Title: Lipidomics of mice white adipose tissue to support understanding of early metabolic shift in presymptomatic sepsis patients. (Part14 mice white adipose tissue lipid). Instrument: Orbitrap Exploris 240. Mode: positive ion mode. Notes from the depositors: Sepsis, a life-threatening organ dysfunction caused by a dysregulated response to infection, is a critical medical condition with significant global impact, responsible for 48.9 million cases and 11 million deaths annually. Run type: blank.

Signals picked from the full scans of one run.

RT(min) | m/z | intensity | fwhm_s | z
21.08 | 427.815 | 6.6e4 | 4 | -
21.08 | 428.799 | 5.9e4 | 2 | -
21.10 | 513.843 | 1.8e5 | 4 | -
21.10 | 379.014 | 1.2e5 | 5 | -
21.14 | 362.866 | 8.4e4 | 11 | -
21.14 | 554.854 | 6.6e4 | 12 | -
21.15 | 486.867 | 9.7e4 | 16 | -
21.16 | 425.915 | 5.9e4 | 28 | -
21.17 | 334.915 | 1.1e5 | 18 | 1
21.17 | 294.878 | 7.4e4 | 16 | -
21.19 | 418.880 | 1.4e5 | 16 | -
21.20 | 266.927 | 6.9e4 | 30 | -
21.20 | 464.873 | 6.0e4 | 18 | -
21.21 | 548.838 | 6.8e4 | 20 | -
21.25 | 513.843 | 6.8e4 | 3 | -
21.29 | 396.885 | 4.9e4 | 31 | -
21.33 | 235.119 | 8.4e4 | 3 | -
21.39 | 235.119 | 1.6e5 | 4 | -
21.39 | 268.104 | 1.3e5 | 4 | -
21.39 | 379.014 | 6.7e4 | 3 | -
21.43 | 736.543 | 6.5e4 | 3 | -
